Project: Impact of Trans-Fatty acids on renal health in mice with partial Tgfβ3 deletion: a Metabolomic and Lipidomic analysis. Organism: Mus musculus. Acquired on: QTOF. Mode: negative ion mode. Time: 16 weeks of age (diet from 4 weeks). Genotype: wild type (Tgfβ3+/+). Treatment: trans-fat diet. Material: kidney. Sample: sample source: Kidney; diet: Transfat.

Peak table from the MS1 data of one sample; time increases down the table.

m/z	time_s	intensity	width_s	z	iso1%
952.422	835	2.3e3	19	1	57
981.513	835	1.3e3	42	-	-
123.005	835	1.3e3	110	-	-
1020.412	835	1.2e3	17	1	64
867.541	836	2.3e3	23	-	-
868.465	836	1.7e3	16	-	-
936.453	836	1.1e3	15	-	-
303.233	836	1.0e3	14	-	-
150.963	836	1.0e3	285	-	-
836.480	836	1.0e3	14	1	68
925.444	836	9.6e2	14	1	71
804.479	837	1.4e3	34	-	-
207.976	837	1.2e3	141	-	-
888.438	837	1.0e3	11	-	-
166.866	838	1.7e3	121	-	-
184.876	838	9.5e2	9	-	-
990.505	838	9.5e2	5	-	-
830.094	839	2.7e3	358	-	-
1000.043	839	1.4e3	12	-	-
890.119	839	1.3e3	201	-	-
832.557	839	1.1e3	12	-	-
1023.044	839	1.0e3	9	2	73
775.541	839	9.5e2	31	-	-
1000.516	840	1.4e3	34	-	-
937.608	840	9.3e2	11	-	-
163.923	841	2.7e3	116	-	-
980.510	841	2.5e3	37	-	-
973.494	841	1.5e3	29	-	-
1048.495	841	1.1e3	37	-	-
161.894	841	9.7e2	74	-	-
902.547	842	2.7e3	37	-	-
165.939	842	2.1e3	121	-	-
888.122	842	1.8e3	220	-	-
1040.478	842	1.3e3	31	1	69
376.928	842	9.5e2	26	-	-
1003.511	843	2.8e3	30	1	61
974.496	843	1.6e3	66	-	-
696.497	843	1.4e3	32	-	-
831.094	843	1.4e3	361	-	-
949.493	843	1.3e3	33	-	-
854.523	843	1.2e3	8	-	-
938.533	844	2.8e3	33	1	58
816.532	844	1.8e3	29	1	51
906.110	844	1.4e3	88	1	55
1085.471	844	1.0e3	24	-	-
1031.530	844	1.0e3	32	-	-
976.495	844	9.5e2	30	-	-
793.534	844	9.5e2	32	-	-
164.929	844	9.4e2	36	-	-
829.096	845	3.1e3	353	-	-
972.491	845	2.3e3	30	-	-
584.525	845	1.6e3	13	-	-
903.547	845	1.6e3	45	-	-
878.529	845	1.3e3	22	-	-
819.542	845	1.2e3	36	-	-
989.512	845	1.0e3	30	1	88
740.086	846	1.0e3	24	-	-
682.057	847	1.7e3	364	-	-
949.156	847	1.3e3	127	-	-
481.972	847	1.0e3	23	-	-
965.527	847	9.8e2	29	-	-
979.507	848	2.6e3	34	-	-
854.560	848	1.4e3	13	-	-
1016.479	848	1.2e3	39	-	-
137.899	848	1.1e3	182	-	-
1024.503	848	9.4e2	52	-	-
681.059	849	2.3e3	361	-	-
822.564	850	2.8e3	27	1	75
948.490	850	2.1e3	36	-	-
839.503	850	1.3e3	24	-	-
932.510	850	1.1e3	35	-	-
921.612	850	1.1e3	13	-	-
950.488	851	1.2e3	62	-	-
963.137	852	1.9e3	120	-	-
1013.050	852	1.0e3	11	1	79
296.991	852	9.7e2	9	-	-
180.920	852	9.6e2	13	-	-
320.887	852	9.5e2	25	-	-
975.499	852	9.5e2	27	-	-
608.526	853	2.0e3	18	-	-
1013.539	853	1.5e3	18	-	-
736.549	853	1.3e3	36	-	-
122.931	853	1.1e3	155	-	-
953.106	853	1.1e3	100	-	-
746.046	853	1.1e3	22	-	-
465.920	853	9.6e2	12	-	-
838.501	854	1.9e3	27	-	-
1036.555	854	1.0e3	7	-	-
900.573	855	9.4e2	12	-	-
950.150	856	1.0e3	138	-	-
105.014	857	2.7e3	159	-	-
609.530	857	9.8e2	10	-	-
786.563	858	2.6e3	30	1	48
243.890	858	1.5e3	122	-	-
948.154	858	1.4e3	126	-	-
219.968	859	2.4e3	298	-	-
858.564	859	2.2e3	37	1	61
1002.438	859	1.2e3	16	1	69
934.452	860	2.8e3	16	1	57
933.446	860	2.2e3	19	-	-
743.538	861	2.0e3	49	-	-
858.516	862	1.4e3	15	-	-
158.892	862	1.1e3	73	-	-
129.867	862	9.7e2	32	-	-
129.936	863	1.1e3	30	-	-
1045.935	864	1.7e3	227	-	-
954.441	864	1.2e3	34	-	-
225.006	864	1.2e3	87	-	-
887.455	864	1.0e3	19	-	-
878.505	865	1.4e3	25	-	-
918.477	865	1.2e3	17	1	74
431.978	865	9.5e2	142	-	-
1047.431	866	9.9e2	28	-	-
442.974	866	9.4e2	10	-	-
886.452	867	2.1e3	20	-	-
876.498	867	1.5e3	30	-	-
862.584	867	1.5e3	18	-	-
672.497	867	1.5e3	23	-	-
397.227	867	1.2e3	617	-	-
953.442	868	1.6e3	26	-	-
994.481	868	1.0e3	21	-	-
884.517	869	1.3e3	8	-	-
303.233	869	1.3e3	41	-	-
952.468	869	1.1e3	22	-	-
888.452	869	9.8e2	22	-	-
915.451	869	9.3e2	17	-	-
719.541	871	2.3e3	35	1	36
915.537	871	1.7e3	29	-	-
299.027	871	1.6e3	147	-	-
896.473	871	1.4e3	27	-	-
893.550	871	1.2e3	38	-	-
945.564	871	1.1e3	31	-	-
1105.464	871	1.0e3	11	-	-
926.494	872	2.1e3	37	-	-
951.463	872	1.7e3	25	-	-
1045.422	872	1.1e3	30	-	-
941.525	872	1.0e3	27	-	-
977.435	873	2.5e3	27	-	-
862.499	873	1.7e3	21	-	-
1046.426	873	1.5e3	27	-	-
811.525	873	1.5e3	20	-	-
894.480	874	2.8e3	27	-	-
992.480	874	2.0e3	32	-	-
944.560	874	1.8e3	38	-	-
795.545	874	1.1e3	72	-	-
907.445	874	9.8e2	26	-	-
980.937	875	2.3e3	248	-	-
962.466	875	1.6e3	29	-	-
912.518	875	1.5e3	17	1	60
908.448	875	1.3e3	34	-	-
1023.437	875	1.2e3	31	1	89
955.514	876	3.0e3	38	1	61
927.495	876	1.6e3	33	1	80
864.449	876	1.6e3	24	1	67
913.459	876	1.5e3	28	-	-
941.475	876	1.4e3	30	1	64
923.496	876	1.2e3	28	-	-
1037.477	876	1.1e3	42	-	-
863.502	876	1.1e3	18	1	85
355.987	876	1.0e3	24	-	-
895.474	877	2.7e3	25	-	-
968.484	877	2.2e3	29	1	80
914.452	877	1.5e3	25	-	-
1023.499	877	1.1e3	14	-	-
96.939	877	9.4e2	29	-	-
848.555	878	2.1e3	32	-	-
1029.520	879	1.5e3	36	-	-
899.496	879	1.0e3	30	-	-
963.471	879	9.7e2	27	-	-
922.565	880	1.3e3	39	-	-
993.484	880	1.1e3	37	-	-
830.505	881	2.6e3	31	-	-
991.037	881	2.3e3	11	2	113
977.513	881	1.2e3	58	-	-
1014.042	881	9.4e2	10	-	-
883.510	882	1.2e3	6	-	-
964.542	883	1.4e3	85	-	-
892.444	884	2.2e3	17	1	55
864.569	884	1.2e3	26	-	-
999.518	884	1.0e3	57	-	-
1006.520	884	1.0e3	78	-	-
842.547	884	1.0e3	43	-	-
891.437	885	1.9e3	15	-	-
882.488	886	1.7e3	19	1	71
831.505	886	1.4e3	41	-	-
846.437	886	1.3e3	29	-	-
847.442	886	1.3e3	28	-	-
494.969	886	1.2e3	275	-	-
877.473	886	9.7e2	5	-	-
329.030	887	1.2e3	49	-	-
158.939	887	1.1e3	41	-	-
998.504	888	1.7e3	40	-	-
1030.520	888	1.2e3	72	-	-
988.547	889	1.7e3	28	1	59
1005.521	890	1.3e3	37	-	-
796.525	890	1.2e3	17	1	82
1015.521	890	1.1e3	13	-	-
225.916	890	1.1e3	50	-	-
281.984	890	9.6e2	15	-	-
442.973	891	1.1e3	116	-	-
